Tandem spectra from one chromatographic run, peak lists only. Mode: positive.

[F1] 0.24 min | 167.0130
Ion m/z, rel. int.
84.046, 36
84.082, 70
84.960, 999
95.060, 259
101.007, 35
102.970, 247
119.019, 62
120.980, 70
122.976, 31
136.973, 35
138.991, 84
146.973, 33
154.986, 97
156.984, 39
163.992, 49

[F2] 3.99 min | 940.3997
Ion m/z, rel. int.
120.079, 206
150.057, 221
221.126, 174
242.148, 177
249.121, 174
276.131, 496
302.095, 500
373.187, 264
377.178, 444
385.132, 585
389.213, 154
391.197, 527
403.142, 680
404.144, 252
504.202, 151
522.213, 153
532.199, 555
533.202, 176
538.265, 249
550.208, 430
567.237, 223
660.255, 289
678.267, 991
679.271, 343
773.339, 194
791.351, 946
792.353, 448
940.401, 999

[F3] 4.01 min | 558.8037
Ion m/z, rel. int.
72.079, 166
86.095, 906
101.070, 160
110.069, 157
120.079, 576
129.101, 312
130.085, 189
136.073, 304
145.095, 999
147.111, 328
157.132, 359
173.091, 735
173.126, 197
185.126, 180
187.104, 308
201.121, 620
215.101, 337
215.135, 475
227.173, 197
229.114, 577
229.152, 251
243.131, 165
245.075, 154
260.193, 183
328.180, 217
358.157, 226
371.223, 133
504.257, 222

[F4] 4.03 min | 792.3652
Ion m/z, rel. int.
86.095, 504
101.069, 178
110.070, 211
120.079, 320
129.101, 223
130.063, 165
136.074, 303
159.089, 817
173.126, 236
183.110, 296
187.106, 144
187.141, 999
188.144, 179
200.137, 188
201.122, 135
213.158, 144
215.136, 561
216.097, 216
227.099, 185
228.129, 137
229.114, 135
272.157, 137
340.184, 224
420.203, 175
472.233, 498
618.335, 124
789.890, 249
790.397, 241

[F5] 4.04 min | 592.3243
Ion m/z, rel. int.
86.096, 283
102.053, 143
120.079, 805
121.082, 65
129.101, 66
132.099, 109
136.073, 144
159.091, 117
173.089, 58
187.140, 66
191.115, 580
192.117, 63
197.126, 135
200.135, 81
201.084, 220
201.120, 123
215.135, 338
219.110, 999
220.112, 113
229.115, 108
243.130, 134
245.181, 175
263.136, 270
314.166, 72
320.157, 68
348.151, 721
349.153, 110
461.234, 107

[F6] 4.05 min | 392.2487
Ion m/z, rel. int.
86.095, 304
91.054, 23
103.052, 30
110.069, 43
120.079, 999
121.082, 46
130.063, 63
132.086, 43
136.074, 52
144.079, 24
146.093, 26
159.087, 22
170.059, 27
181.107, 22
187.143, 28
188.068, 26
191.071, 22
199.178, 32
201.091, 22
227.104, 24
233.123, 34
233.162, 226
234.167, 28
245.127, 22
245.186, 69
279.165, 66
308.253, 22
377.275, 29

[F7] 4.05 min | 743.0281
Ion m/z, rel. int.
86.095, 117
120.079, 239
129.100, 65
136.074, 999
137.077, 85
147.110, 68
159.089, 170
169.058, 70
187.069, 185
199.104, 140
201.121, 57
215.136, 70
227.099, 307
233.161, 106
243.129, 56
258.143, 77
276.152, 120
284.193, 59
304.127, 58
322.145, 59
340.181, 82
350.132, 140
397.203, 71
462.230, 125
567.788, 399
568.288, 255
568.790, 104
625.291, 91

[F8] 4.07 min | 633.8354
Ion m/z, rel. int.
86.095, 999
87.099, 76
110.069, 217
120.078, 171
136.073, 136
159.089, 231
183.109, 108
199.177, 133
200.136, 126
201.120, 87
203.136, 462
211.104, 112
215.137, 111
227.172, 78
228.131, 201
239.109, 123
285.149, 67
296.146, 75
301.109, 121
324.142, 110
352.194, 73
414.188, 72
419.688, 110
453.723, 69
462.236, 98
476.232, 84
476.727, 78
611.250, 111

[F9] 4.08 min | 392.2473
Ion m/z, rel. int.
72.079, 40
86.095, 663
87.101, 64
102.055, 36
110.067, 102
120.078, 999
121.082, 96
130.061, 45
136.038, 31
136.072, 94
147.113, 43
159.088, 53
166.082, 100
170.056, 51
187.142, 39
188.067, 54
189.085, 38
199.178, 326
201.085, 37
213.117, 41
215.103, 38
215.137, 38
233.161, 254
234.165, 49
279.166, 97
342.238, 51
359.265, 38
377.274, 43

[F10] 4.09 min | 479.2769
Ion m/z, rel. int.
72.078, 72
86.095, 390
110.068, 122
120.079, 999
121.082, 155
129.100, 77
130.066, 55
136.073, 196
147.111, 67
156.072, 89
159.089, 140
166.085, 100
171.146, 249
173.125, 539
174.127, 55
175.086, 78
175.115, 60
185.163, 127
199.139, 143
201.119, 233
211.139, 60
213.157, 60
219.145, 288
231.167, 71
233.162, 71
247.138, 119
279.165, 318
366.232, 76

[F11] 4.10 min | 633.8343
Ion m/z, rel. int.
86.095, 999
87.099, 66
110.069, 263
120.078, 178
129.100, 87
130.061, 72
136.073, 173
141.100, 64
159.088, 296
183.110, 142
199.177, 143
200.136, 114
201.120, 68
203.136, 307
211.103, 88
215.134, 98
227.171, 121
228.129, 190
239.110, 143
245.126, 64
301.109, 80
324.139, 102
419.688, 65
420.194, 59
462.230, 85
476.228, 57
510.203, 64
611.247, 65

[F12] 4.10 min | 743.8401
Ion m/z, rel. int.
102.053, 325
120.078, 490
136.073, 513
173.052, 400
175.116, 204
187.068, 219
213.083, 251
221.124, 339
231.094, 170
232.136, 353
276.129, 295
302.093, 775
302.147, 179
377.175, 181
378.170, 275
385.128, 605
395.196, 533
403.139, 560
404.140, 251
508.277, 163
532.195, 278
550.205, 165
565.297, 999
566.302, 393
678.264, 183
696.336, 972
697.336, 346
698.337, 180

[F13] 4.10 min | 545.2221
Ion m/z, rel. int.
86.095, 569
104.051, 620
120.078, 999
136.073, 783
137.078, 111
143.114, 82
159.089, 170
169.131, 92
171.074, 234
173.091, 139
189.082, 234
201.118, 149
217.078, 391
217.134, 111
221.091, 533
229.111, 170
230.073, 245
234.120, 109
251.098, 313
279.092, 333
300.151, 93
319.124, 116
377.138, 113
393.134, 235
394.118, 108
477.153, 84
495.162, 195
540.199, 96

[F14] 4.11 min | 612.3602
Ion m/z, rel. int.
86.095, 458
110.068, 138
120.079, 294
129.100, 130
136.073, 329
143.115, 130
157.131, 999
159.088, 123
171.110, 217
185.124, 478
185.161, 86
199.104, 100
204.129, 91
213.157, 87
215.135, 94
217.077, 89
227.099, 247
242.145, 608
243.147, 98
270.177, 254
284.190, 103
318.171, 215
327.232, 203
340.179, 202
341.212, 158
355.227, 230
431.257, 123
454.294, 100

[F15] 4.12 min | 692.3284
Ion m/z, rel. int.
86.095, 192
110.069, 154
130.062, 751
131.066, 87
132.078, 81
136.072, 82
147.110, 151
159.088, 999
160.091, 117
187.084, 83
187.140, 175
201.119, 84
212.099, 109
215.134, 72
229.115, 93
230.072, 113
234.130, 143
235.114, 315
245.127, 121
260.191, 144
331.145, 184
343.154, 134
345.097, 256
373.273, 108
458.178, 242
504.311, 113
512.215, 90
626.256, 105

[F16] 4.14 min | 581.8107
Ion m/z, rel. int.
72.080, 330
86.095, 999
104.050, 158
110.069, 198
120.079, 941
129.101, 154
130.064, 240
136.072, 545
159.089, 578
175.115, 389
183.146, 149
185.125, 210
185.162, 977
199.177, 154
201.120, 192
213.156, 312
214.155, 147
215.133, 317
228.128, 167
229.113, 144
229.149, 403
234.119, 259
243.127, 319
261.159, 152
262.112, 246
271.170, 147
288.132, 136
288.197, 142

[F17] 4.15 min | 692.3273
Ion m/z, rel. int.
86.095, 249
110.069, 152
120.077, 93
130.062, 838
136.073, 115
147.109, 209
159.088, 999
160.091, 129
187.140, 202
201.119, 88
212.098, 134
217.131, 115
229.113, 120
229.149, 96
230.072, 133
231.056, 118
234.130, 191
235.113, 367
245.126, 138
260.191, 161
302.091, 214
331.143, 209
343.154, 151
345.096, 302
373.273, 102
458.177, 235
504.308, 113
626.255, 99

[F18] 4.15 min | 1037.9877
Ion m/z, rel. int.
86.095, 119
104.050, 40
110.070, 63
120.079, 48
147.109, 109
234.131, 43
235.113, 385
236.114, 43
260.192, 152
331.143, 94
345.098, 50
373.274, 55
458.176, 41
504.310, 54
617.392, 51
729.289, 42
786.339, 39
968.957, 67
969.471, 75
969.958, 44
1028.488, 208
1028.979, 204
1029.480, 139
1029.983, 57
1030.490, 40
1034.484, 40
1035.471, 40
1037.989, 999

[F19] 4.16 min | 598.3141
Ion m/z, rel. int.
70.064, 95
86.095, 999
110.069, 374
120.078, 416
129.099, 111
130.062, 96
132.098, 170
136.072, 229
141.099, 97
159.089, 344
171.108, 87
173.126, 94
183.109, 145
185.158, 76
199.176, 122
200.135, 110
201.120, 126
211.103, 115
215.133, 96
228.132, 168
229.149, 199
239.109, 127
245.181, 232
270.175, 119
301.111, 154
324.137, 141
596.245, 85
596.353, 83

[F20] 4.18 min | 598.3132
Ion m/z, rel. int.
70.064, 118
86.095, 999
110.068, 220
120.077, 450
129.100, 125
136.072, 238
147.110, 95
159.088, 440
169.129, 87
175.114, 144
183.108, 104
187.140, 99
197.124, 122
199.177, 162
200.134, 157
201.119, 164
213.082, 79
215.132, 86
227.171, 100
228.128, 120
229.149, 150
239.110, 99
243.129, 95
245.179, 80
263.132, 101
270.177, 135
285.151, 94
596.341, 81

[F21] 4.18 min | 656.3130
Ion m/z, rel. int.
86.095, 273
110.068, 72
120.078, 573
121.081, 73
136.072, 120
159.088, 183
166.082, 85
187.104, 135
187.140, 681
201.118, 72
213.082, 99
215.134, 460
233.158, 162
249.117, 553
261.154, 324
277.111, 999
278.115, 167
279.163, 139
334.131, 119
360.147, 499
360.221, 177
361.150, 124
378.158, 736
379.160, 120
380.208, 115
445.233, 103
473.230, 158
491.239, 98

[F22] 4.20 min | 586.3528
Ion m/z, rel. int.
70.064, 55
86.095, 135
120.078, 40
136.073, 24
150.056, 19
156.074, 11
159.088, 20
183.145, 18
185.162, 15
199.176, 303
200.180, 36
211.139, 20
213.155, 13
215.136, 24
227.170, 425
228.174, 66
229.150, 41
242.144, 20
243.130, 19
247.106, 999
248.108, 122
249.104, 40
340.253, 22
360.187, 44
361.192, 13

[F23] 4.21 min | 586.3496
Ion m/z, rel. int.
70.064, 88
86.094, 210
87.099, 13
120.078, 60
129.097, 12
136.073, 28
150.055, 21
156.072, 13
159.087, 19
183.145, 22
185.162, 13
199.176, 362
200.179, 53
201.117, 21
211.142, 29
213.154, 18
215.134, 32
227.170, 389
228.173, 45
229.149, 45
242.144, 23
243.130, 34
247.105, 999
248.108, 124
249.103, 47
250.107, 13
340.252, 23
360.188, 49

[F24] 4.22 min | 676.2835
Ion m/z, rel. int.
86.094, 198
120.078, 999
136.073, 128
159.088, 157
166.083, 132
201.117, 86
207.108, 636
208.111, 83
215.134, 98
217.133, 69
235.102, 419
245.124, 70
249.118, 559
250.121, 140
263.135, 80
277.112, 706
278.119, 172
300.147, 259
313.147, 248
346.131, 428
347.135, 80
364.142, 455
365.144, 83
400.176, 125
413.229, 98
483.213, 102
493.194, 102
676.281, 81

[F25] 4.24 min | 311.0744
Ion m/z, rel. int.
92.047, 231
93.054, 23
99.053, 15
108.042, 353
109.047, 21
110.059, 24
120.079, 13
125.054, 28
126.062, 17
127.047, 56
141.050, 38
154.057, 96
155.064, 89
156.008, 410
156.073, 999
157.011, 33
157.075, 43
158.003, 15
158.079, 12
173.054, 73
174.053, 15
218.017, 80
230.074, 43
232.090, 11
245.098, 147
246.101, 25
311.074, 171

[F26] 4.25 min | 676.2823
Ion m/z, rel. int.
70.063, 125
86.094, 654
110.068, 220
120.077, 999
136.073, 574
159.087, 309
166.083, 196
169.129, 144
185.162, 154
197.125, 166
200.135, 153
201.118, 252
207.108, 551
215.134, 215
229.148, 157
235.102, 335
245.123, 128
249.118, 458
262.111, 135
277.112, 610
300.153, 338
300.184, 239
313.146, 159
328.213, 164
346.132, 284
364.143, 300
367.198, 204
547.280, 124

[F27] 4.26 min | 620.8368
Ion m/z, rel. int.
86.095, 476
110.069, 313
120.078, 906
159.089, 78
209.135, 164
215.134, 135
229.149, 79
233.160, 999
234.163, 213
237.129, 212
243.128, 170
251.142, 89
258.103, 133
261.153, 587
262.156, 94
350.211, 131
371.183, 272
379.199, 78
413.967, 78
415.964, 81
455.974, 94
475.982, 138
477.979, 194
497.260, 209
508.240, 118
539.993, 533
558.003, 171
607.304, 121

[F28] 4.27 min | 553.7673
Ion m/z, rel. int.
86.095, 332
101.068, 73
102.052, 55
110.069, 303
120.078, 350
130.062, 61
136.072, 58
159.088, 305
181.103, 72
183.145, 89
185.161, 126
187.140, 999
188.143, 148
199.176, 83
209.099, 98
211.139, 80
213.154, 141
215.133, 356
221.099, 70
227.168, 70
229.150, 161
233.161, 95
249.115, 106
267.103, 102
277.113, 87
326.237, 55
374.173, 124
390.193, 59

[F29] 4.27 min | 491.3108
Ion m/z, rel. int.
70.064, 96
72.081, 83
86.094, 716
104.051, 62
110.069, 65
120.078, 999
121.081, 118
130.062, 65
132.100, 78
136.073, 145
156.075, 76
159.087, 170
166.083, 124
183.147, 78
184.069, 132
185.160, 665
199.173, 100
211.139, 67
213.156, 411
214.154, 75
217.128, 229
219.143, 74
231.169, 69
233.159, 245
247.138, 80
261.152, 147
279.164, 341
489.305, 62

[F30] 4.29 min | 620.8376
Ion m/z, rel. int.
70.064, 133
86.095, 660
110.068, 327
120.078, 904
183.145, 290
209.134, 171
211.139, 348
215.134, 168
229.150, 172
233.159, 924
234.163, 179
237.129, 234
243.128, 247
251.144, 123
261.153, 453
263.133, 148
324.222, 109
371.182, 216
393.960, 185
413.968, 144
415.961, 120
455.976, 145
475.984, 244
477.979, 294
497.261, 179
508.240, 120
539.992, 999
558.003, 321

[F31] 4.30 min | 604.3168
Ion m/z, rel. int.
70.066, 127
72.079, 109
86.095, 552
110.069, 133
120.078, 740
121.081, 96
129.097, 113
136.071, 164
155.077, 129
159.087, 263
169.094, 130
183.147, 124
186.120, 999
200.135, 242
201.119, 214
214.113, 873
215.116, 166
227.172, 100
228.128, 300
229.113, 214
229.148, 786
233.160, 228
261.154, 162
263.130, 173
279.164, 187
327.193, 324
359.157, 129
376.214, 100

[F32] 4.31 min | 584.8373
Ion m/z, rel. int.
70.064, 75
86.094, 999
87.097, 64
110.067, 127
120.077, 319
136.074, 121
159.089, 161
175.116, 281
177.099, 75
183.145, 146
187.140, 92
199.176, 758
200.179, 71
201.119, 289
211.140, 230
215.133, 159
227.171, 293
228.131, 60
229.114, 250
229.148, 170
247.104, 110
273.111, 70
330.159, 86
342.196, 403
343.196, 83
386.192, 65
425.230, 64
443.243, 62

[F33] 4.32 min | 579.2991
Ion m/z, rel. int.
84.042, 169
84.079, 133
86.094, 999
102.053, 287
110.068, 428
120.078, 943
129.100, 199
130.082, 195
136.073, 377
143.115, 187
147.110, 153
156.076, 132
159.088, 394
183.147, 123
201.120, 181
207.106, 135
209.137, 185
213.156, 146
215.134, 440
229.150, 212
233.158, 148
235.105, 181
237.129, 134
258.138, 145
263.132, 119
371.182, 124
463.276, 130
576.355, 165

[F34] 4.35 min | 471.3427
Ion m/z, rel. int.
86.095, 999
87.097, 85
110.070, 159
120.077, 233
129.099, 83
130.083, 62
131.080, 70
136.072, 127
147.111, 68
156.073, 152
157.095, 78
159.087, 66
169.127, 68
180.097, 209
187.103, 181
197.126, 142
199.176, 901
200.179, 164
201.116, 104
227.170, 604
228.173, 126
229.114, 72
245.180, 257
344.118, 64
386.161, 66
468.239, 76
468.302, 415
469.293, 173

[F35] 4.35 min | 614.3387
Ion m/z, rel. int.
70.063, 190
86.095, 673
120.077, 434
129.101, 103
136.073, 243
159.088, 225
171.108, 155
175.114, 186
180.100, 102
185.161, 141
199.142, 129
199.176, 299
201.116, 188
211.137, 119
213.155, 139
215.136, 236
229.114, 193
229.150, 999
230.152, 132
243.128, 147
263.136, 97
270.175, 368
298.209, 116
342.194, 125
355.260, 119
383.251, 115
400.188, 99
611.398, 144

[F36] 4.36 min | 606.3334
Ion m/z, rel. int.
70.064, 159
72.082, 118
84.078, 129
86.095, 327
110.067, 158
120.078, 999
129.098, 143
136.071, 449
147.109, 109
159.087, 291
171.109, 105
180.099, 372
186.116, 112
200.135, 107
201.120, 437
214.114, 225
215.100, 105
219.139, 113
229.112, 400
229.149, 279
247.139, 103
263.097, 112
263.135, 161
279.163, 181
303.164, 166
308.195, 107
328.174, 161
360.154, 136

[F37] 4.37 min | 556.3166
Ion m/z, rel. int.
86.095, 490
101.069, 105
110.069, 369
120.078, 993
121.082, 101
136.072, 95
185.160, 76
199.176, 75
209.135, 210
213.155, 113
215.135, 296
227.170, 76
233.159, 999
234.116, 56
234.163, 154
237.130, 217
243.129, 130
251.143, 115
258.102, 159
261.154, 478
262.155, 85
350.211, 57
368.220, 324
369.223, 65
371.184, 243
481.303, 68
508.240, 109
554.235, 174

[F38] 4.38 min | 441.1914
Ion m/z, rel. int.
84.042, 20
86.095, 70
109.099, 14
117.032, 46
120.077, 36
131.077, 13
133.032, 13
145.025, 299
146.029, 28
149.057, 17
150.057, 15
177.051, 999
178.053, 114
248.121, 33
265.148, 84
266.154, 23
276.125, 12
385.141, 15
438.243, 14
439.211, 15
439.258, 13

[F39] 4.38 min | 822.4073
Ion m/z, rel. int.
86.094, 91
120.077, 73
159.089, 30
201.119, 227
219.129, 36
229.112, 247
233.159, 144
261.153, 138
262.156, 32
342.197, 36
344.138, 999
345.140, 168
366.194, 55
376.177, 111
429.224, 159
430.227, 38
446.181, 31
457.219, 430
458.224, 92
489.261, 33
491.201, 92
559.268, 34
576.293, 59
604.285, 277
605.289, 101
717.366, 143
718.371, 45
822.409, 32

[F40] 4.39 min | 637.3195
Ion m/z, rel. int.
70.064, 81
86.094, 143
120.077, 698
136.072, 73
184.103, 209
195.072, 192
212.099, 386
217.129, 249
233.159, 282
245.123, 283
255.107, 103
261.154, 177
279.163, 129
283.100, 129
300.128, 311
325.112, 94
331.169, 103
341.152, 209
342.137, 635
343.141, 128
358.204, 94
359.163, 999
360.165, 189
455.216, 105
472.242, 228
473.244, 74
523.283, 117
637.319, 185

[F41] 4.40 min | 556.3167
Ion m/z, rel. int.
86.094, 461
101.069, 85
110.069, 369
120.078, 999
121.080, 81
136.072, 90
147.074, 57
209.135, 187
210.138, 49
215.134, 135
223.149, 63
233.159, 694
234.163, 124
237.128, 199
240.093, 69
243.129, 93
251.144, 73
258.103, 122
261.153, 285
368.221, 264
369.223, 65
371.184, 241
372.186, 59
379.202, 69
481.303, 49
508.240, 81
518.245, 56
554.234, 82

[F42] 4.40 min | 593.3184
Ion m/z, rel. int.
229.150, 20
271.137, 15
285.153, 11
343.157, 613
344.165, 999
345.168, 230
346.172, 28
466.223, 11
467.230, 15
468.238, 261
469.245, 224
470.249, 64
591.305, 37
593.320, 506

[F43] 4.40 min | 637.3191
Ion m/z, rel. int.
70.064, 240
86.095, 488
120.078, 999
130.064, 144
136.073, 179
159.088, 260
184.107, 175
195.073, 137
201.119, 136
212.098, 422
217.129, 130
227.171, 182
230.108, 363
233.159, 353
243.126, 122
245.124, 245
261.155, 346
279.163, 155
283.106, 131
300.128, 354
341.153, 171
342.138, 640
343.141, 137
359.163, 750
360.162, 210
390.198, 124
472.244, 228
637.316, 161

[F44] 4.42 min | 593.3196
Ion m/z, rel. int.
120.077, 12
271.137, 11
285.155, 13
325.148, 12
343.157, 903
344.165, 999
345.169, 248
346.171, 34
466.224, 32
467.229, 34
468.238, 212
469.245, 175
470.252, 105
471.255, 21
591.306, 100
593.320, 390

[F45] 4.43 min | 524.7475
Ion m/z, rel. int.
70.064, 66
86.094, 495
110.068, 302
120.078, 999
129.099, 68
132.099, 95
136.073, 82
159.087, 62
166.083, 250
181.105, 209
187.070, 66
187.140, 114
209.099, 444
215.133, 58
217.128, 221
219.144, 255
233.158, 113
245.122, 78
247.138, 113
251.112, 58
263.132, 62
279.164, 249
302.093, 78
324.124, 122
395.158, 126
492.171, 92
510.181, 386
511.189, 159

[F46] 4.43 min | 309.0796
Ion m/z, rel. int.
84.080, 40
103.050, 21
120.079, 28
180.074, 36
181.085, 22
205.072, 79
206.078, 282
207.086, 111
208.095, 27
217.070, 37
221.063, 40
232.058, 35
233.064, 25
234.071, 25
235.082, 99
236.082, 28
245.066, 26
253.133, 34
263.018, 24
263.076, 999
264.079, 177
281.087, 138
291.075, 39
309.079, 55

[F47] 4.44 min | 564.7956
Ion m/z, rel. int.
84.078, 62
86.094, 205
102.052, 53
103.051, 58
110.068, 52
120.078, 999
121.081, 69
129.099, 53
136.073, 92
147.109, 78
159.086, 80
177.097, 153
199.174, 44
205.093, 188
214.152, 54
229.149, 55
233.160, 371
234.164, 89
240.093, 56
258.103, 161
261.153, 122
294.173, 102
318.178, 67
334.134, 95
351.163, 57
407.258, 72
462.183, 101
463.192, 46

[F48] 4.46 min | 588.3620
Ion m/z, rel. int.
86.095, 961
120.077, 285
175.115, 615
199.177, 999
200.178, 118
201.081, 142
201.118, 347
213.155, 119
215.134, 117
219.145, 369
227.170, 352
229.113, 396
229.150, 797
245.124, 119
247.139, 204
261.153, 103
263.132, 105
273.111, 188
290.138, 121
314.163, 149
342.194, 484
343.157, 477
344.164, 153
358.152, 269
386.196, 123
403.223, 114
429.192, 173
516.301, 133

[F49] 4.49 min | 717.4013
Ion m/z, rel. int.
86.095, 387
104.050, 81
110.068, 83
120.078, 230
129.100, 74
136.073, 121
159.088, 154
187.104, 82
199.176, 311
201.118, 89
211.137, 66
215.136, 72
217.132, 77
227.170, 286
229.117, 103
229.150, 999
230.154, 169
235.102, 77
243.128, 74
245.121, 82
261.155, 98
263.135, 74
342.195, 701
343.196, 95
376.215, 83
461.268, 182
489.259, 131
717.394, 84

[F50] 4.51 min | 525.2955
Ion m/z, rel. int.
72.079, 70
84.079, 16
86.094, 291
87.097, 15
110.068, 29
120.044, 17
120.078, 999
121.081, 85
136.073, 65
156.076, 17
159.088, 45
166.083, 173
167.085, 17
185.160, 101
213.156, 72
219.144, 868
220.146, 160
233.160, 18
247.138, 384
248.143, 53
261.153, 22
279.164, 238
280.164, 37
291.122, 16
359.129, 15
360.223, 35
523.270, 23
525.290, 20

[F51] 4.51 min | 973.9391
Ion m/z, rel. int.
86.095, 684
217.131, 515
230.072, 191
235.114, 278
245.126, 727
245.181, 767
343.155, 194
345.097, 492
376.219, 572
458.177, 487
548.245, 199
559.221, 360
720.781, 251
729.294, 999
729.794, 763
730.295, 353
777.324, 203
785.835, 657
786.334, 629
786.837, 303
851.356, 549
851.853, 441
852.361, 198
899.361, 356
900.367, 199
907.895, 281
908.394, 318
908.893, 198

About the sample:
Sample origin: Mus musculus
Instrument: maXis
Study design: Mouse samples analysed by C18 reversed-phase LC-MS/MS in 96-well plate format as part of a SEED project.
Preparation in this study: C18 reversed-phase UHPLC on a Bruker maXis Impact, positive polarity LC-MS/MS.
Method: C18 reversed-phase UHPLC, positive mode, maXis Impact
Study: SEED - select analysis files
Accession: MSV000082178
